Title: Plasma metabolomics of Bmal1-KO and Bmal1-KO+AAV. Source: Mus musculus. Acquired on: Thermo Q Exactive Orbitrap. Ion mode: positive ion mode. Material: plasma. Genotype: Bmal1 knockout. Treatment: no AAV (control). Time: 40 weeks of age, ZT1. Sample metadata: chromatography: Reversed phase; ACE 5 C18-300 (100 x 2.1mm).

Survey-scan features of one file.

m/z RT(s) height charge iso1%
119.049 212 3.3e6 - -
147.044 213 2.0e6 1 12
107.049 213 1.1e6 - -
79.018 214 1.1e6 - -
140.068 215 2.4e6 1 6
158.961 215 1.8e6 - -
159.969 221 1.2e6 - -
204.134 236 1.8e6 1 8
88.024 236 1.2e6 - -
141.052 260 1.1e6 1 6
113.035 283 1.4e6 1 5
251.063 284 1.0e6 1 11
226.104 284 1.0e6 - -
204.123 284 5.6e7 1 10
153.065 314 9.6e6 1 8
175.047 314 1.6e6 - -
140.068 315 2.4e6 - -
132.102 334 1.1e6 1 6
153.066 334 9.8e6 1 8
175.047 334 7.2e6 1 7
229.154 358 5.8e6 1 11
247.128 360 1.4e6 1 11
202.180 361 5.8e6 1 12
174.123 363 1.8e6 1 7
248.148 369 1.1e6 1 11
183.112 370 4.7e6 1 10
223.105 370 1.9e6 1 10
82.538 375 9.9e5 - -
83.061 376 1.0e6 - -
149.059 377 1.1e7 1 10
83.061 377 1.5e6 - -
166.086 377 8.2e8 1 10
172.106 377 4.6e7 1 3
188.068 377 1.7e7 - -
126.101 377 9.9e6 1 2
171.102 377 1.9e6 - -
107.049 377 1.9e6 1 6
210.050 377 1.4e6 - -
204.042 377 1.0e6 - -
120.081 377 2.1e8 1 9
131.049 377 5.9e6 1 11
103.054 377 4.3e6 1 10
91.054 377 1.1e6 - -
77.039 378 9.8e5 - -
189.071 378 1.8e6 - -
82.538 381 9.6e5 - -
328.138 384 1.2e6 1 17
202.143 391 2.0e6 1 11
209.091 392 7.5e6 1 11
192.065 392 1.4e6 1 11
140.068 400 1.9e6 - -
199.107 400 1.2e6 1 9
127.050 400 9.5e6 1 5
265.078 400 2.1e6 1 11
220.117 400 1.6e7 1 10
242.099 400 2.9e6 - -
262.164 401 2.6e6 1 14
217.105 401 1.1e6 1 9
195.122 401 9.5e5 1 9
218.138 402 1.0e7 1 11
202.143 406 5.8e6 1 11
160.075 414 1.5e6 1 11
207.110 422 2.8e6 1 10
185.128 422 1.6e7 1 10
230.186 422 1.1e6 1 11
156.042 425 1.1e6 1 5
166.086 425 9.4e5 - -
98.512 425 9.9e5 - -
160.096 427 5.6e6 1 8
114.091 430 4.1e6 1 8
239.148 430 9.5e5 1 11
261.144 437 9.9e5 1 12
232.154 448 4.4e6 1 12
261.144 448 5.2e6 1 12
302.195 450 1.3e6 1 16
236.127 451 1.2e6 1 13
232.154 453 4.0e6 1 12
210.148 463 5.3e6 1 13
155.070 464 3.8e6 1 8
224.091 464 1.9e6 1 12
140.068 465 2.0e6 1 6
246.071 466 2.0e6 1 14
230.097 466 9.3e6 1 15
118.086 466 5.4e6 - -
132.077 466 1.3e6 - -
208.115 466 3.4e8 1 16
191.089 466 1.5e8 1 13
412.204 466 4.8e6 1 29
207.109 466 4.5e6 - -
415.223 466 2.6e6 1 35
190.083 466 2.0e6 - -
146.060 466 3.3e6 - -
147.066 466 2.9e6 1 8
134.093 466 1.4e6 1 7
147.099 466 1.4e6 1 14
117.056 466 1.1e6 1 9
205.097 467 3.2e8 1 12
188.070 467 1.5e8 1 12
159.091 467 3.7e6 1 13
162.110 467 3.1e6 1 13
409.186 467 2.2e6 1 29
130.065 467 2.1e6 1 10
119.071 467 1.9e6 1 4
144.080 467 1.5e6 1 20
118.065 467 2.0e6 - -
228.082 467 1.2e6 - -
83.061 467 2.2e6 - -
132.081 467 1.3e6 - -
227.078 467 9.3e6 - -
243.052 467 1.9e6 1 14
140.068 469 1.9e6 - -
99.531 469 1.3e6 - -
295.128 475 1.0e6 1 14
379.202 483 1.5e6 2 39
198.106 483 3.9e7 1 8
180.065 487 1.3e7 1 10
105.034 487 5.2e6 1 8
160.133 488 5.2e6 1 9
114.128 488 1.0e6 1 8
246.169 489 1.2e6 1 13
176.037 489 1.9e6 1 6
134.060 495 2.3e6 1 9
246.169 496 1.3e7 1 13
217.097 496 5.5e6 1 13
220.115 496 5.5e6 1 14
224.164 497 1.8e6 1 14
224.164 504 2.7e6 1 15
174.112 505 8.0e6 1 9
128.107 505 2.9e6 1 8
132.102 505 2.3e6 1 7
156.102 505 1.7e6 1 8
194.081 507 1.8e7 1 11
216.063 507 1.3e6 1 11
137.132 512 1.1e6 1 10
90.526 516 2.2e6 - -
140.068 517 1.9e6 1 5
134.045 521 1.4e7 1 4
256.078 521 2.4e6 1 10
178.034 521 1.3e6 1 6
116.034 521 1.1e6 1 5
174.112 521 1.1e6 1 8
251.102 526 1.7e6 1 12
111.020 535 1.2e6 - -
208.096 537 4.2e6 1 12
166.086 537 1.1e6 1 10
163.132 538 3.1e6 1 9
185.114 538 1.4e6 1 8
165.054 547 1.8e6 1 10
247.107 561 1.6e6 1 14
206.081 564 9.5e6 1 12
171.149 570 2.6e6 1 9
131.049 572 1.4e6 1 10
614.344 575 2.3e6 2 67
146.060 594 2.4e6 1 10
347.221 598 9.7e5 1 24
176.070 601 1.6e6 1 11
349.236 604 6.5e6 1 23
140.068 604 2.1e6 1 5
123.044 609 2.7e6 1 8
182.081 610 1.4e8 1 10
165.054 610 2.1e7 1 9
136.075 610 1.3e7 1 8
304.114 610 1.3e7 1 15
180.065 610 6.7e6 1 10
226.070 610 5.5e6 1 12
119.049 610 2.1e6 1 9
320.088 610 1.2e6 1 16
147.044 610 1.1e6 1 11
162.031 610 1.0e6 2 11
83.061 610 3.8e6 1 5
173.539 610 1.1e6 2 19
202.143 613 1.1e6 1 11
417.335 632 1.6e6 1 28
244.190 641 2.2e6 1 14
226.179 641 1.6e6 1 15
347.221 647 7.3e6 1 23
140.068 647 2.3e6 1 6
246.242 656 3.5e6 1 15
130.086 662 1.2e7 1 6
132.102 662 6.0e6 1 7
176.091 662 1.8e6 1 7
512.333 668 3.5e6 1 27
104.107 668 1.6e6 1 5
102.034 677 4.2e6 - -
163.111 677 3.8e6 1 12
94.045 678 1.5e6 1 1
122.547 678 1.0e6 - -
228.195 687 9.9e5 1 15
158.154 689 5.9e6 1 10
289.123 693 1.3e6 1 15
145.028 693 1.1e6 - -
575.232 693 3.3e6 1 33
165.542 693 1.2e6 - -
310.101 693 1.2e6 1 17
166.086 693 3.1e8 1 10
120.081 693 7.5e7 1 9
210.075 693 9.3e6 1 11
149.059 693 2.9e6 1 10
131.049 693 1.7e6 1 11
103.054 693 1.6e6 1 11
164.070 694 1.3e7 1 9
167.083 694 1.2e6 - -
288.120 694 8.0e6 - -
146.060 694 2.4e6 1 9
614.243 694 1.5e6 1 41
118.065 694 1.1e6 1 12
83.061 695 5.6e6 1 4
205.097 695 6.7e7 1 12
249.086 695 5.8e7 1 13
188.070 695 3.2e7 1 12
327.130 695 1.5e7 1 17
305.148 695 5.9e6 1 17
159.091 695 4.8e6 1 10
231.076 695 2.7e6 1 15
130.065 695 2.3e6 1 10
343.104 695 1.4e6 1 18
99.531 697 9.9e5 - -
137.132 706 9.8e5 1 10
306.263 707 1.4e6 1 18
140.068 709 1.6e6 1 6
104.107 711 1.5e6 1 5
560.333 711 9.6e5 1 31
274.273 726 1.8e7 1 17
230.247 729 1.4e6 1 15
387.179 731 1.3e6 1 24
409.161 731 1.1e6 1 24
171.137 740 1.9e6 1 10
153.127 740 1.2e6 1 11
393.285 759 1.5e7 1 25
376.258 759 7.6e6 1 23
421.316 759 1.0e6 1 28
398.240 759 1.7e6 1 24
111.039 760 1.1e6 - -
235.132 763 1.2e6 1 15
179.106 764 1.6e6 1 11
295.189 773 1.6e6 1 18
227.127 779 1.0e6 1 12
502.291 781 1.3e6 1 26
526.291 782 2.0e6 1 30
520.338 787 5.9e6 1 29
544.338 787 4.4e6 1 31
568.338 787 2.1e6 1 33
250.118 788 1.6e6 1 13
590.320 794 1.1e6 1 33
568.338 794 9.8e6 1 34
566.320 794 1.8e6 1 33
544.338 795 2.6e7 1 31
520.338 796 4.3e7 1 29
542.320 796 3.0e6 1 31
104.107 798 2.5e6 1 6
302.304 799 2.3e6 1 20
183.080 799 1.7e6 1 14
199.169 801 1.4e6 1 13
140.068 809 1.1e6 1 5
195.101 811 2.0e7 1 12
167.070 811 2.6e6 1 10
496.338 812 5.1e6 1 27
104.107 821 2.1e6 1 5
518.320 822 4.2e6 1 28
199.169 822 1.6e6 1 14
399.249 822 1.6e6 1 19
496.338 823 5.4e7 1 27
991.670 823 1.1e6 1 53
522.354 825 1.3e6 1 29
522.354 835 9.8e6 1 30
544.336 835 1.6e6 1 31
204.138 837 1.2e6 1 13
165.091 841 2.1e6 1 10
243.135 841 1.8e6 1 14
221.153 841 5.7e6 1 15
238.179 841 1.7e6 1 14
294.205 857 1.3e6 1 19
235.168 858 1.8e6 1 17
424.362 859 1.0e6 1 24
524.370 880 1.9e6 1 29
369.350 885 6.9e6 1 30
806.567 886 4.5e6 1 51
786.598 886 3.5e6 1 47
758.567 886 2.4e6 1 47
760.581 886 1.1e6 1 43
140.068 886 1.1e6 1 6
756.552 887 1.3e6 1 50
482.404 888 1.2e6 - -
313.142 888 2.5e6 1 21
149.023 888 3.6e6 1 8
279.158 889 3.8e6 1 18
205.085 889 2.2e6 1 13
524.369 891 2.3e7 1 29
546.351 891 3.5e6 1 28
438.377 892 1.7e6 1 26
104.107 892 1.5e6 1 6
394.351 897 1.7e6 1 25
350.325 903 1.2e6 1 22
98.512 903 2.9e6 - -
199.169 908 1.4e6 1 13
182.985 909 1.0e6 - -
110.020 912 7.7e6 - -
408.367 930 9.5e5 1 25
315.252 967 1.5e6 1 22
282.278 970 1.3e6 1 19
434.228 976 3.7e6 1 28
226.179 1008 1.8e6 1 14
228.195 1009 2.2e6 1 15
338.340 1009 1.1e7 1 24
118.086 1014 4.0e6 - -
83.061 1016 1.0e7 1 5
808.581 1016 2.7e6 1 49
804.549 1016 1.5e6 - -
782.567 1016 9.6e6 1 48
111.020 1020 3.3e6 - -
112.018 1020 1.3e6 - -
113.071 1021 7.5e6 1 6
139.074 1021 3.0e6 - -
124.086 1021 1.9e8 1 7
140.081 1021 1.0e7 1 6
163.097 1021 2.4e6 1 8
125.084 1021 1.8e6 - -
98.071 1021 1.4e6 - -
156.076 1021 1.2e6 - -
100.063 1022 1.7e7 1 4
179.092 1022 9.2e6 1 8
85.040 1022 7.8e6 1 3
112.051 1022 3.9e6 1 4
72.069 1022 2.8e6 1 5
197.103 1022 2.0e6 1 8
202.108 1022 1.0e6 1 10
149.082 1022 9.7e5 1 8
99.055 1022 8.5e6 - -
136.086 1022 1.1e6 1 4
81.045 1022 4.6e6 - -
84.056 1022 2.2e6 1 3
82.053 1023 1.6e7 1 4
123.079 1023 7.0e7 - -
